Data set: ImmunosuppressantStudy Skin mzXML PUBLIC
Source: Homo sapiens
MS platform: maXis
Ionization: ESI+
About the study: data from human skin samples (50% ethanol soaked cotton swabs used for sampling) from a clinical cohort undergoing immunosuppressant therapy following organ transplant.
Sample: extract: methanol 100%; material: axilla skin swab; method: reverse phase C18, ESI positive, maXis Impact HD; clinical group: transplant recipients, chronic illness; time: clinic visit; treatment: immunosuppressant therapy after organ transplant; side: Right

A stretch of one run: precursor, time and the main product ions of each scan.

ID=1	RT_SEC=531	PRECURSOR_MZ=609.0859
Mz 115.0728 Int 6
Mz 117.0923 Int 10
Mz 174.1547 Int 8
Mz 232.1976 Int 7
Mz 292.1657 Int 9
Mz 369.2661 Int 6
Mz 403.2666 Int 7
Mz 427.3051 Int 7
Mz 429.2770 Int 15
Mz 487.3209 Int 12
Mz 525.3624 Int 6
Mz 544.4061 Int 10
Mz 563.3841 Int 7
Mz 564.3866 Int 6
Mz 609.0841 Int 100

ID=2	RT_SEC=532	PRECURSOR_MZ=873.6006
Mz 115.0734 Int 7
Mz 117.0907 Int 14
Mz 157.1211 Int 5
Mz 175.1331 Int 9
Mz 255.1601 Int 6
Mz 291.2144 Int 9
Mz 331.2108 Int 9
Mz 371.2432 Int 6
Mz 389.2522 Int 15
Mz 447.2942 Int 16
Mz 505.3336 Int 13
Mz 506.3392 Int 9
Mz 563.3724 Int 16
Mz 564.3726 Int 6
Mz 621.4176 Int 17
Mz 679.4583 Int 13
Mz 680.4600 Int 6
Mz 737.5066 Int 9
Mz 795.5337 Int 9
Mz 796.5490 Int 6
Mz 853.5800 Int 7
Mz 873.6009 Int 100

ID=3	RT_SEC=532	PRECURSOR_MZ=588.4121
Mz 115.0751 Int 33
Mz 117.0908 Int 38
Mz 186.1230 Int 24
Mz 231.0611 Int 24
Mz 233.1720 Int 29
Mz 331.2119 Int 50
Mz 351.7205 Int 43
Mz 371.2373 Int 60
Mz 389.2512 Int 66
Mz 400.2570 Int 30
Mz 429.2823 Int 36
Mz 445.2741 Int 34
Mz 447.2950 Int 100
Mz 467.3091 Int 31
Mz 496.3343 Int 32
Mz 503.3239 Int 29
Mz 505.3340 Int 76
Mz 506.3362 Int 39
Mz 525.3442 Int 28
Mz 545.3659 Int 35
Mz 545.8570 Int 23
Mz 563.3760 Int 58

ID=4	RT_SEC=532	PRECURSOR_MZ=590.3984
Mz 233.1773 Int 12
Mz 310.3121 Int 29
Mz 311.3112 Int 9
Mz 313.1957 Int 11
Mz 327.3313 Int 10
Mz 331.2112 Int 12
Mz 380.2421 Int 15
Mz 389.2519 Int 10
Mz 390.2535 Int 9
Mz 409.2744 Int 12
Mz 429.2804 Int 14
Mz 438.2836 Int 12
Mz 447.2979 Int 27
Mz 467.3015 Int 10
Mz 496.3311 Int 13
Mz 505.3293 Int 12
Mz 524.3448 Int 12
Mz 525.3507 Int 10
Mz 564.3754 Int 11
Mz 587.5492 Int 14
Mz 588.5520 Int 16
Mz 590.3988 Int 100

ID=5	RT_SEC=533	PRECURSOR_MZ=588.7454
Mz 117.0927 Int 30
Mz 175.1360 Int 47
Mz 233.1787 Int 29
Mz 255.1542 Int 29
Mz 313.1925 Int 29
Mz 331.2104 Int 65
Mz 368.9476 Int 27
Mz 389.2542 Int 100
Mz 390.2458 Int 31
Mz 408.7639 Int 25
Mz 409.2570 Int 37
Mz 429.2775 Int 39
Mz 438.2838 Int 35
Mz 447.2974 Int 66
Mz 448.2964 Int 46
Mz 458.3209 Int 31
Mz 503.3294 Int 27
Mz 505.3385 Int 56
Mz 506.3412 Int 28
Mz 563.3751 Int 59
Mz 564.3796 Int 28
Mz 565.3836 Int 27

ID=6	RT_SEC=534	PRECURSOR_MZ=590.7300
Mz 87.0420 Int 23
Mz 184.8907 Int 20
Mz 192.1176 Int 13
Mz 213.9776 Int 13
Mz 255.0817 Int 13
Mz 310.3101 Int 100
Mz 313.2088 Int 15
Mz 327.3253 Int 28
Mz 331.2134 Int 29
Mz 342.2265 Int 16
Mz 389.2515 Int 36
Mz 390.2645 Int 24
Mz 409.7623 Int 14
Mz 438.7966 Int 24
Mz 447.2885 Int 21
Mz 467.3116 Int 28
Mz 506.3412 Int 16
Mz 563.3750 Int 16
Mz 564.3849 Int 20
Mz 587.5522 Int 27
Mz 588.3941 Int 14
Mz 590.7294 Int 50

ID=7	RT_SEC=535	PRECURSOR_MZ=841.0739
Mz 87.0435 Int 100
Mz 115.0774 Int 24
Mz 117.0930 Int 16
Mz 118.0948 Int 15
Mz 175.1342 Int 30
Mz 203.1294 Int 53
Mz 229.1397 Int 17
Mz 233.1724 Int 31
Mz 261.1661 Int 23
Mz 313.1983 Int 16
Mz 319.2115 Int 35
Mz 371.2425 Int 20
Mz 399.2404 Int 24
Mz 417.2440 Int 16
Mz 458.2702 Int 15
Mz 475.2854 Int 16
Mz 522.0992 Int 16
Mz 610.2932 Int 15
Mz 649.4210 Int 15
Mz 707.4379 Int 18
Mz 758.0302 Int 15
Mz 766.4949 Int 21

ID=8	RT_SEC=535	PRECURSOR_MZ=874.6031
Mz 115.0785 Int 12
Mz 117.0886 Int 10
Mz 175.1329 Int 10
Mz 233.1744 Int 12
Mz 273.1907 Int 8
Mz 371.2422 Int 8
Mz 389.2491 Int 18
Mz 447.2930 Int 13
Mz 505.3334 Int 15
Mz 506.3364 Int 10
Mz 563.3701 Int 19
Mz 564.3834 Int 11
Mz 621.4164 Int 26
Mz 622.4214 Int 19
Mz 679.4642 Int 21
Mz 681.4619 Int 9
Mz 735.4907 Int 9
Mz 737.4995 Int 20
Mz 795.5515 Int 8
Mz 796.5230 Int 8
Mz 872.5864 Int 9
Mz 874.5995 Int 100

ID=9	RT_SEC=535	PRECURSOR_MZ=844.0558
Mz 87.0454 Int 23
Mz 97.0643 Int 5
Mz 98.0858 Int 6
Mz 117.0948 Int 9
Mz 157.1198 Int 6
Mz 175.9684 Int 5
Mz 190.0228 Int 7
Mz 200.1212 Int 8
Mz 203.1253 Int 11
Mz 212.0413 Int 5
Mz 231.1609 Int 5
Mz 258.1538 Int 5
Mz 319.2099 Int 6
Mz 320.2010 Int 6
Mz 341.1955 Int 6
Mz 358.2036 Int 6
Mz 359.2119 Int 8
Mz 417.2447 Int 7
Mz 475.2942 Int 13
Mz 487.2450 Int 5
Mz 842.0748 Int 8
Mz 844.0565 Int 100

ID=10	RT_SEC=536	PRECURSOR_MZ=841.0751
Mz 87.0428 Int 100
Mz 117.0916 Int 22
Mz 145.0872 Int 34
Mz 200.1223 Int 14
Mz 203.1292 Int 91
Mz 233.1738 Int 32
Mz 261.1677 Int 21
Mz 262.1770 Int 15
Mz 291.2207 Int 19
Mz 316.7132 Int 24
Mz 357.1871 Int 23
Mz 359.1962 Int 24
Mz 417.2484 Int 14
Mz 426.2442 Int 14
Mz 454.1808 Int 14
Mz 515.3241 Int 14
Mz 533.3254 Int 25
Mz 591.3721 Int 17
Mz 649.4016 Int 20
Mz 775.0345 Int 14
Mz 823.5282 Int 24
Mz 841.0673 Int 21

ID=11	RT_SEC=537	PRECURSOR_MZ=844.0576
Mz 87.0437 Int 31
Mz 97.0668 Int 10
Mz 190.1136 Int 6
Mz 203.1286 Int 17
Mz 216.9207 Int 7
Mz 255.1662 Int 8
Mz 258.1637 Int 5
Mz 261.1727 Int 6
Mz 262.1756 Int 7
Mz 417.2504 Int 7
Mz 457.2701 Int 6
Mz 475.2911 Int 12
Mz 573.3625 Int 9
Mz 591.3771 Int 11
Mz 612.9385 Int 6
Mz 707.4364 Int 10
Mz 765.4493 Int 5
Mz 803.2510 Int 5
Mz 823.5616 Int 6
Mz 841.5828 Int 14
Mz 842.0811 Int 8
Mz 844.0545 Int 100

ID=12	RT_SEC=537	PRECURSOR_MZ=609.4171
Mz 117.0905 Int 15
Mz 152.9740 Int 9
Mz 173.1556 Int 24
Mz 175.1339 Int 25
Mz 186.1204 Int 14
Mz 233.0543 Int 10
Mz 292.2199 Int 9
Mz 331.1940 Int 11
Mz 350.2694 Int 9
Mz 351.2540 Int 10
Mz 371.2327 Int 10
Mz 387.2360 Int 10
Mz 389.2520 Int 25
Mz 408.2733 Int 10
Mz 423.2031 Int 9
Mz 445.2742 Int 11
Mz 469.3333 Int 10
Mz 496.3359 Int 11
Mz 563.3765 Int 11
Mz 582.9152 Int 9
Mz 603.4128 Int 11
Mz 609.4143 Int 100
